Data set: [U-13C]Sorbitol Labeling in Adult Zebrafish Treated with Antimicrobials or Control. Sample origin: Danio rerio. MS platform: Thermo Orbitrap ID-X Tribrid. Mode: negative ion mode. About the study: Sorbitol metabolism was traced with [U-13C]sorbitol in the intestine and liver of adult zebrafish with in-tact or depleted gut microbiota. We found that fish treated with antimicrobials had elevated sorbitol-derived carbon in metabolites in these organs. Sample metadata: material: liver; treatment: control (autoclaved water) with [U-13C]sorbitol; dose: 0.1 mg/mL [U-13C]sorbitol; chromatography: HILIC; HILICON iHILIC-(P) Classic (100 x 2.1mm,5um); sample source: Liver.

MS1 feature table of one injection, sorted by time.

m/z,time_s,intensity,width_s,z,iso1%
173.423,637,3.2e3,12,-,-
365.002,639,1.2e4,8,-,-
234.002,639,1.2e4,9,-,-
234.003,639,8.7e3,10,-,-
78.960,639,4.0e3,10,-,-
125.900,640,3.5e4,3,-,-
88.041,640,4.1e3,5,-,-
343.021,640,1.1e5,6,1,4
253.010,640,4.1e4,8,-,-
99.007,641,6.3e3,2,-,-
75.009,641,4.5e3,7,-,-
173.424,641,3.0e3,4,-,-
174.016,642,9.5e3,7,-,-
515.034,642,4.1e3,5,-,-
171.011,642,3.4e4,7,-,-
171.012,642,2.3e4,5,-,-
171.013,642,9.0e3,7,-,-
495.043,642,4.7e3,8,1,23
171.014,642,4.3e3,7,-,-
73.030,643,7.3e4,5,-,-
120.038,644,1.2e4,9,-,-
134.865,644,3.4e3,22,-,-
125.900,645,3.5e4,2,-,-
101.025,645,4.8e3,10,-,-
243.011,645,3.6e3,14,-,-
141.012,646,3.6e3,5,-,-
405.032,646,3.5e3,7,-,-
141.020,647,1.9e4,39,-,-
94.981,648,3.7e4,4,-,-
116.072,648,5.8e3,5,-,-
116.928,648,3.2e3,14,-,-
125.900,648,4.2e4,7,-,-
189.051,650,1.5e4,7,-,-
487.101,650,5.2e3,8,-,-
154.063,650,3.9e3,10,-,-
78.959,650,3.4e4,4,-,-
121.031,650,3.6e3,4,-,-
73.030,650,3.4e3,8,-,-
253.011,650,3.2e3,4,-,-
171.041,651,8.2e4,6,1,3
141.020,651,1.7e4,17,-,-
124.017,651,5.7e3,9,-,-
547.122,651,1.2e4,8,1,19
156.946,651,8.0e3,57,-,-
181.009,652,3.7e3,13,-,-
120.038,653,2.0e4,16,-,-
134.866,653,7.2e3,9,-,-
211.033,653,4.1e3,7,-,-
99.009,654,1.5e4,13,-,-
127.001,654,3.1e3,22,-,-
146.966,654,1.2e5,13,-,-
134.894,655,4.1e3,14,-,-
201.997,655,4.0e3,11,-,-
222.016,656,4.1e3,7,-,-
96.970,656,7.0e4,3,-,-
222.014,656,6.3e3,7,-,-
99.045,657,5.3e3,8,-,-
125.900,658,4.0e4,7,-,-
82.041,658,4.7e3,21,-,-
311.015,658,3.7e3,7,-,-
141.020,659,2.2e4,12,-,-
140.015,659,4.7e3,6,-,-
116.072,659,4.1e3,4,-,-
193.035,659,4.1e3,6,-,-
283.266,660,3.4e3,8,-,-
168.991,660,5.3e4,5,1,2
131.035,660,1.6e4,11,-,-
174.041,660,8.4e3,6,-,-
211.001,660,4.0e3,8,-,-
230.017,660,3.9e3,8,-,-
222.044,660,3.2e3,6,-,-
176.938,662,4.4e3,6,-,-
237.988,662,3.5e3,5,-,-
326.989,663,5.4e3,7,-,-
347.028,663,5.1e3,3,-,-
266.968,663,4.9e3,7,-,-
96.963,663,3.5e3,7,-,-
140.919,664,4.0e3,10,-,-
216.930,665,8.6e3,13,-,-
140.918,665,8.2e3,10,-,-
94.981,665,4.1e3,5,-,-
80.963,665,3.2e3,13,-,-
140.013,665,1.3e4,4,-,-
68.996,665,3.1e3,3,-,-
347.057,666,3.5e3,11,-,-
174.947,666,1.4e4,11,-,-
73.030,666,4.1e3,4,-,-
347.051,666,3.9e3,8,-,-
348.038,667,3.6e3,7,-,-
216.928,668,1.4e4,13,-,-
390.901,668,1.1e4,7,-,-
156.992,668,9.0e3,8,-,-
542.995,668,7.6e3,8,1,16
445.018,668,1.2e5,8,1,7
314.905,668,7.2e3,16,-,-
196.951,668,4.3e3,8,-,-
174.949,669,7.3e3,13,-,-
467.000,669,4.6e3,13,-,-
198.918,669,4.3e3,14,-,-
68.996,669,4.8e3,4,-,-
